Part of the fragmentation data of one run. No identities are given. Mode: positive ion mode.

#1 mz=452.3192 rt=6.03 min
111.049/256
121.105/230
155.069/572
163.126/329
163.142/447
217.109/473
255.154/581
269.177/214
273.171/384
291.187/266
317.152/240
317.198/641
318.196/217
435.287/999
436.295/503
450.106/227
450.251/746
450.320/408

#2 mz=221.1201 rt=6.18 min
105.035/547
106.037/196
163.073/999
164.076/143
197.018/45
209.032/211
212.981/158
215.030/792

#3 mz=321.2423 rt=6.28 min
107.093/175
127.066/107
131.077/130
151.107/135
179.098/105
207.104/185
223.162/110
245.213/165
257.135/165
263.245/120
275.196/220
281.252/160
303.203/110
304.193/135
305.230/135
319.175/267
319.226/999
319.310/180

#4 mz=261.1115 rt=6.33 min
95.098/196
131.090/945
148.079/785
163.100/696
165.163/981
173.103/517
225.062/678
229.069/749
245.230/999

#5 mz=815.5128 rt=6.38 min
81.034/20
127.113/21
243.117/27
292.136/17
353.210/21
365.157/24
391.209/35
479.266/24
517.285/18
523.271/19
523.332/25
540.375/19
567.300/18
730.312/18
812.239/17
812.568/31
813.516/17
815.507/999

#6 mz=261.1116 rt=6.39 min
109.105/50
151.150/66
201.157/46
205.211/79
244.168/28
245.241/39
261.110/999

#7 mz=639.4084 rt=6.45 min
111.115/78
133.081/141
177.116/87
177.134/96
181.093/76
221.140/77
271.270/90
275.201/82
291.187/104
293.213/199
337.098/160
341.099/120
341.204/177
341.250/101
365.131/78
637.394/92
637.468/82
639.406/999

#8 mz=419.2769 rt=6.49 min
123.118/22
124.077/19
133.092/18
149.137/20
163.052/41
163.078/357
164.083/32
166.089/18
177.107/19
203.111/22
210.105/27
221.117/21
227.149/21
239.152/40
293.144/37
301.147/29
333.177/42
419.274/999

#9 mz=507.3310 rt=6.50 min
121.067/93
125.050/50
127.151/86
133.090/66
161.099/52
177.107/98
221.062/51
227.132/68
235.109/53
245.225/63
253.107/54
255.208/57
287.140/54
319.226/107
490.345/55
505.295/112
505.342/66
507.326/999

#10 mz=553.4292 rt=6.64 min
85.106/91
89.062/248
133.088/606
161.119/77
177.113/652
183.209/159
221.137/236
227.239/78
271.264/217
283.177/97
309.195/79
315.286/153
371.229/582
421.355/102
550.315/92
551.286/77
551.308/93
553.422/999

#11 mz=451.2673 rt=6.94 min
89.053/80
108.084/80
121.103/100
129.053/85
131.091/80
148.056/76
168.137/130
169.138/87
172.135/80
181.125/76
191.161/114
249.181/75
433.325/90
435.368/315
449.244/100
449.278/89
449.328/133
451.267/999

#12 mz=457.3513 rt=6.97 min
133.096/29
134.110/32
188.052/27
191.154/27
193.157/47
202.151/27
203.181/40
207.176/44
211.216/43
229.200/33
247.165/34
435.272/27
437.337/40
438.346/46
442.334/31
455.311/99
455.354/52
457.348/999

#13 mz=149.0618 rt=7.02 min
96.970/39
149.061/999

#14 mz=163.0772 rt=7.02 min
93.071/53
105.021/103
105.038/249
163.077/999

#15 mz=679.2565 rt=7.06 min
121.103/26
189.112/23
209.097/28
253.156/23
331.214/26
333.165/26
337.032/44
337.105/556
338.107/93
365.136/999
365.220/26
366.053/33
366.140/301
367.146/91
659.425/26
660.405/30
677.421/198
677.477/379

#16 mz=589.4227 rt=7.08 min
99.077/25
149.075/21
149.132/21
163.072/19
165.057/19
222.075/16
277.207/27
278.215/18
337.113/30
361.275/16
383.317/18
399.282/20
409.346/107
410.325/21
410.352/20
429.370/17
587.434/22
589.423/999

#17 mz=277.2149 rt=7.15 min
76.983/26
83.082/31
107.083/34
136.118/21
137.134/62
145.108/23
149.124/33
163.146/19
172.990/19
173.125/26
191.085/18
191.143/36
192.095/34
204.109/30
205.112/24
215.022/27
259.244/19
277.212/999

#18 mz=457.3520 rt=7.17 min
123.121/77
162.056/46
163.155/59
193.116/50
205.197/60
245.232/130
246.224/86
269.224/51
325.286/164
409.339/51
411.333/49
411.360/106
437.331/86
439.364/65
441.341/46
455.305/97
455.361/148
457.353/999

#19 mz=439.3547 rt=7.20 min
107.093/307
148.017/310
149.137/382
191.176/400
201.163/374
223.113/254
233.186/296
234.161/258
235.176/266
249.189/258
411.354/266
421.293/292
421.337/310
422.348/584
422.377/273
423.365/281
437.295/699
439.349/999

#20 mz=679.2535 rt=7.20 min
163.073/28
197.153/28
243.095/30
277.137/29
337.065/81
337.107/419
338.108/97
349.270/72
351.232/35
353.259/70
365.135/999
366.141/174
446.361/28
675.442/37
676.452/63
677.244/45
677.432/56
677.485/102

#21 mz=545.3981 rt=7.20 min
81.033/36
181.117/44
211.128/40
233.081/60
335.223/37
337.105/223
338.111/84
362.247/35
376.280/35
431.225/35
445.336/34
447.317/36
463.283/34
483.349/34
525.379/44
543.321/42
543.375/51
545.397/999

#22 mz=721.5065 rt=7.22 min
121.101/55
195.089/55
213.085/62
221.130/40
269.132/46
281.132/64
295.119/43
322.239/50
349.180/42
353.166/43
365.072/45
365.136/45
533.324/42
718.460/55
719.336/64
719.432/129
719.464/110
721.499/999

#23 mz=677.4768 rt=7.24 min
243.098/18
261.098/35
263.133/17
319.211/17
333.240/18
335.237/17
337.100/366
338.109/77
339.120/30
365.135/699
366.139/137
367.152/36
377.246/21
498.189/19
675.389/17
675.463/18
675.514/19
677.477/999

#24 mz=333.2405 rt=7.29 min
135.121/33
149.008/20
149.061/139
150.061/44
151.043/23
187.139/18
233.102/41
246.130/26
251.185/23
251.241/17
274.232/6
274.897/5
313.282/6
315.286/19
317.250/18
331.181/30
333.242/999

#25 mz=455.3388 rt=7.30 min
175.150/342
185.117/247
187.154/315
189.109/359
217.208/305
223.134/257
282.192/322
295.227/237
325.189/271
395.347/274
396.381/240
413.363/532
419.300/457
421.350/749
437.281/257
437.338/620
439.334/999
453.307/352

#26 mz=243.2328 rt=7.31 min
89.068/471
93.070/636
95.078/396
97.070/924
98.068/372
103.072/892
111.086/437
117.092/446
135.099/396
149.131/372
157.161/429
163.125/512
167.143/751
173.156/999
177.129/462
177.165/446
187.109/437
187.188/487

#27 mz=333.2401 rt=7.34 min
106.041/77
123.117/67
133.095/62
137.132/69
143.079/75
149.058/406
150.059/42
151.095/59
170.136/42
175.090/33
205.075/56
225.204/33
240.273/77
249.199/64
292.281/61
316.243/62
331.145/54
333.244/999

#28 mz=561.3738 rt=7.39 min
93.070/151
165.082/166
166.123/203
205.089/133
207.105/168
207.141/754
207.213/133
209.142/139
249.150/278
251.115/189
251.133/170
267.158/929
298.142/184
309.239/180
335.220/164
559.368/270
559.422/153
561.376/999

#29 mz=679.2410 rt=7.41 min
138.037/40
203.103/43
207.101/47
212.126/36
227.120/53
295.233/45
325.208/44
337.108/488
338.112/145
339.112/78
365.041/72
365.135/999
366.143/288
663.447/37
675.472/35
677.243/99
677.406/73
677.464/37

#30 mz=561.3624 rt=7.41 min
97.102/166
175.136/219
207.126/125
227.134/146
245.141/153
249.145/221
251.126/205
263.219/139
263.248/150
267.166/185
268.169/249
277.183/153
298.135/164
303.240/128
335.227/160
558.343/146
559.354/999
561.361/826

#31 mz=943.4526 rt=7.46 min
259.034/44
315.093/103
481.280/51
499.241/25
527.234/47
601.184/58
601.309/999
602.316/244
603.298/70

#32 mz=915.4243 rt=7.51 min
136.100/25
169.123/22
179.066/36
214.110/22
259.013/33
259.035/62
272.154/23
315.095/139
316.096/29
471.153/22
499.253/48
513.326/25
545.243/49
565.939/23
601.311/999
602.216/37
602.308/220
603.328/68

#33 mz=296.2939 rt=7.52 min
84.092/58
86.063/41
91.052/30
97.071/30
109.098/44
110.109/32
169.123/34
189.101/30
193.162/37
203.137/31
211.140/49
257.257/29
259.208/49
276.202/50
277.218/175
279.133/31
279.238/50
296.294/999

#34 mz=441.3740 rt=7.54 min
95.089/746
111.034/399
159.122/803
176.147/393
187.144/522
189.167/505
193.161/399
217.193/567
228.170/410
231.207/410
233.069/426
293.095/488
293.210/858
300.259/410
313.244/426
405.372/500
423.335/640
423.373/999

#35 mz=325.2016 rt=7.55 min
123.124/157
127.152/96
141.129/70
169.101/127
169.161/179
183.140/117
198.011/123
207.170/81
209.196/132
223.201/104
265.260/102
273.265/91
279.211/191
280.688/40
298.286/62
307.240/89
309.283/93
325.200/999

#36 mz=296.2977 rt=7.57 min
114.080/99
183.134/112
185.169/150
194.155/118
198.187/225
219.212/114
221.234/126
228.112/101
231.215/169
254.254/110
257.248/261
261.215/120
275.248/139
277.224/103
279.194/148
279.231/156
280.235/152
296.298/999

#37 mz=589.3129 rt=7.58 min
117.090/146
139.116/94
169.070/93
175.138/144
207.069/92
213.109/89
227.098/90
259.132/90
261.106/100
277.226/177
279.237/117
293.214/102
308.170/151
395.331/100
411.346/152
587.310/283
587.412/999
589.307/283

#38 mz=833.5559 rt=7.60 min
109.108/99
221.198/115
237.182/128
252.178/114
304.028/110
305.110/142
332.181/108
376.292/114
389.270/114
401.247/99
403.090/121
486.303/98
519.357/158
551.308/106
575.337/105
579.194/114
818.476/96
833.545/999

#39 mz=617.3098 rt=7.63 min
90.068/402
174.053/353
183.211/333
195.066/348
228.141/348
245.210/318
249.150/695
279.206/358
301.227/421
315.093/754
321.202/362
561.132/358
600.359/333
614.414/406
615.306/641
615.381/446
615.463/999
615.498/759

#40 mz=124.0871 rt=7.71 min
123.112/79
124.089/999

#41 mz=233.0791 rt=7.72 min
201.254/66
233.075/999

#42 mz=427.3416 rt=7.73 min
95.050/389
153.092/330
159.122/344
163.144/389
201.153/359
223.203/320
228.189/428
235.109/295
243.110/330
265.132/320
281.102/354
301.227/320
383.324/394
389.349/325
395.308/300
411.369/344
425.328/999
425.379/472

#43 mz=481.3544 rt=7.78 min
164.124/44
180.998/43
190.127/44
191.102/108
201.170/50
202.139/71
227.130/69
251.224/52
299.241/44
349.181/47
382.334/48
441.303/60
463.356/48
478.324/46
479.293/59
479.347/157
479.421/61
481.356/999

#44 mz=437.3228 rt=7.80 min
121.106/395
122.108/395
157.093/370
171.109/370
173.140/543
179.132/358
193.130/407
205.106/395
228.185/475
233.160/395
311.259/999
324.277/845
339.302/364
397.143/358
417.348/604
419.407/370
421.331/444
435.298/524

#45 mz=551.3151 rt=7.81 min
121.102/19
125.100/19
211.098/19
251.059/16
251.205/17
257.215/20
279.274/20
449.242/17
450.233/33
451.248/24
477.186/19
477.238/52
495.260/39
496.257/16
549.272/19
549.383/150
549.455/29
551.317/999

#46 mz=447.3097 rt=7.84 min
167.069/126
195.134/66
196.143/54
275.152/63
275.200/89
303.231/999
304.177/60
304.235/432
315.090/84
334.107/66
344.271/53
389.276/63
409.337/57
413.344/59
445.236/411
445.315/206
445.375/197
447.314/178

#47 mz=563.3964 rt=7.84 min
126.024/160
167.146/371
207.106/607
207.135/999
208.137/190
221.120/162
251.118/346
265.253/860
267.165/449
281.144/215
283.268/639
298.138/576
349.249/156
398.337/154
511.337/166
547.399/171
561.376/164
561.405/156

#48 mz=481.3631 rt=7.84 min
107.087/62
173.114/126
185.083/62
192.087/60
261.227/71
280.231/59
296.221/59
356.349/59
368.261/60
391.336/61
433.299/101
441.297/78
447.318/87
465.377/72
478.371/62
478.952/78
479.357/226
481.362/999

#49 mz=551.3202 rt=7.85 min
265.247/12
283.152/12
283.263/16
293.207/17
375.174/29
421.165/12
421.198/23
449.252/33
450.257/15
451.235/11
451.267/22
477.246/58
495.268/12
548.376/17
549.285/20
549.377/256
549.450/16
551.317/999

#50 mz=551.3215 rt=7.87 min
133.102/49
193.094/37
211.084/52
211.109/34
256.205/38
265.051/31
267.115/32
291.233/33
293.208/34
451.231/40
477.272/31
495.276/32
533.482/35
548.376/46
549.229/36
549.317/120
549.379/559
551.316/999

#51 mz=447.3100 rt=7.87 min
107.031/53
167.069/181
179.070/38
185.083/39
193.121/37
196.100/53
239.113/36
241.183/58
273.267/39
303.227/999
304.231/195
305.231/80
351.291/52
427.355/51
427.379/42
445.239/215
445.306/90
445.351/118

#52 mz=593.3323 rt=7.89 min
99.006/28
169.129/44
206.195/29
233.183/41
235.185/29
277.186/43
293.212/59
295.233/58
333.166/31
463.197/38
481.203/52
537.271/105
573.424/29
590.400/36
591.335/34
591.392/36
591.426/71
593.329/999

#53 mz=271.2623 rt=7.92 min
81.072/999
101.061/799
115.062/628
131.099/885
163.145/628
173.170/457
234.210/471
253.141/714
254.248/599

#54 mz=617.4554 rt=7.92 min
175.113/55
211.072/61
214.142/79
227.122/57
277.117/70
303.037/57
307.147/56
317.190/65
320.183/55
334.183/57
373.211/63
429.365/61
601.440/56
614.422/83
614.462/93
615.387/62
615.441/133
617.457/999

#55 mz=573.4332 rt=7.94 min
121.095/61
178.057/48
195.100/55
233.153/56
262.170/48
279.232/62
293.216/80
304.222/49
311.087/51
337.102/60
365.123/142
423.299/61
427.093/74
441.208/53
554.511/58
570.396/61
570.555/53
573.431/999

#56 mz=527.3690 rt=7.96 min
96.092/576
151.113/645
189.107/645
235.161/673
245.144/680
311.244/638
330.261/715
351.162/618
357.247/853
407.340/673
449.338/846
450.357/715
467.367/798
468.363/631
508.424/694
509.363/694
525.416/999
527.367/583

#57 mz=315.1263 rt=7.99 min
105.033/88
106.039/152
149.007/159
149.059/999
149.103/109
150.069/145
256.234/82
257.262/208
279.230/54
295.221/72
296.218/131
297.203/134
313.272/116
313.329/353

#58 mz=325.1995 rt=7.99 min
123.122/87
139.112/119
159.116/102
163.151/131
167.136/148
174.988/143
200.170/90
227.174/141
227.217/182
237.228/136
245.110/66
283.245/124
283.268/83
284.261/119
305.224/153
323.268/70
323.311/61
325.197/999

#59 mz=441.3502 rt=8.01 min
109.100/32
197.186/34
203.157/34
217.198/35
240.144/37
251.133/28
285.181/33
326.207/39
343.264/31
383.332/60
403.341/31
423.315/35
424.337/29
425.265/52
425.343/180
439.294/32
439.330/68
441.352/999

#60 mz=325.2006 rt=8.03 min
141.115/213
157.064/155
227.213/177
263.263/163
265.242/255
283.200/80
283.231/30
295.227/64
299.256/127
306.173/77
308.199/116
322.868/50
325.198/999

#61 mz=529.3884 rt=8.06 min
135.113/760
144.115/495
173.131/725
174.075/521
175.152/610
189.175/999
192.160/495
203.183/778
234.162/478
275.177/557
281.141/548
295.228/513
310.295/513
371.188/636
409.280/663
409.328/548
486.367/530
526.430/716

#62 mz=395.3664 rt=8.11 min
83.089/230
95.090/188
125.135/223
159.118/507
161.130/294
173.137/294
185.137/239
211.167/211
213.168/243
215.172/354
219.197/182
225.160/182
249.247/179
255.184/201
283.200/204
377.322/182
393.354/507
395.369/999

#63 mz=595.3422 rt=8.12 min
94.071/582
163.107/487
173.082/695
259.205/599
277.231/513
281.157/504
297.217/469
305.172/461
317.187/565
325.246/461
332.237/582
337.245/487
364.245/461
407.304/521
424.353/469
578.436/669
593.341/608
593.403/999

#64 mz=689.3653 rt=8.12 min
81.031/119
115.060/119
117.098/236
175.139/365
233.177/131
244.168/215
259.123/127
313.208/234
377.315/148
389.240/146
479.268/143
497.273/158
563.403/141
621.429/180
679.412/129
687.435/160
687.491/329
689.364/999

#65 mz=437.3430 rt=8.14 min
137.110/87
155.107/117
175.151/145
177.080/87
179.078/79
187.156/81
207.144/81
219.158/109
233.201/135
235.180/113
267.219/99
284.217/91
374.909/83
407.292/145
419.291/103
421.349/169
421.389/123
437.337/999

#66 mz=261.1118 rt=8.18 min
134.108/999

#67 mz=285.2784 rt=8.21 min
103.094/232
111.077/680
121.111/999
139.101/709
145.114/753
182.152/825
215.199/999
233.218/854
244.115/391
261.255/564
267.170/695
268.280/724

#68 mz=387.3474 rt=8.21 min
91.059/66
105.070/424
122.086/109
122.098/124
168.184/124
177.088/90
218.150/194
220.153/80
246.183/133
279.073/77
282.282/71
301.237/77
307.204/66
344.333/107
385.192/75
385.280/90
385.348/70
387.346/999

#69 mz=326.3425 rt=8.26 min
167.135/594
226.187/999
229.183/275
247.163/883
249.146/738
256.264/594
267.272/738
285.284/695
286.277/826
303.298/405
304.268/420
324.114/579
324.211/738

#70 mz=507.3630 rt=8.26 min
127.079/52
139.116/46
165.065/63
168.097/55
172.096/71
173.109/53
189.111/60
219.099/112
223.123/59
346.236/45
377.221/67
418.335/45
474.372/57
486.393/53
490.353/49
505.401/52
505.428/50
507.364/999

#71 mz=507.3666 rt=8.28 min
109.103/290
139.065/232
173.075/224
177.119/178
187.147/182
217.187/294
225.083/290
252.184/203
277.167/207
283.300/315
288.167/253
379.245/220
447.324/207
472.405/211
504.318/211
504.361/224
505.367/684
507.371/999

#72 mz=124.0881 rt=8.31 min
123.120/341
124.088/999

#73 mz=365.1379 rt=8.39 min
99.088/19
105.072/35
107.092/31
111.082/25
121.108/34
145.104/43
199.100/32
225.752/6
229.041/21
245.212/21
278.191/11
281.187/18
283.237/28
325.332/26
345.367/26
363.320/15
365.141/999

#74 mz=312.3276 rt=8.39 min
149.063/60
153.094/52
158.163/22
173.132/38
180.132/61
193.117/44
205.134/41
211.163/51
215.272/30
218.139/87
227.184/38
233.217/79
262.231/41
293.242/42
293.283/37
310.238/37
312.325/999

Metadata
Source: Homo sapiens
MS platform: maXis
Preparation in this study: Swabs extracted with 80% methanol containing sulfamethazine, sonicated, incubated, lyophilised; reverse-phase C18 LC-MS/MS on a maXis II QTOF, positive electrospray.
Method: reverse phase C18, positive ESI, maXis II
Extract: 80% methanol
Clinical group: deceased
Treatment: decomposition of donor body outdoors
Material: skin swab
Study: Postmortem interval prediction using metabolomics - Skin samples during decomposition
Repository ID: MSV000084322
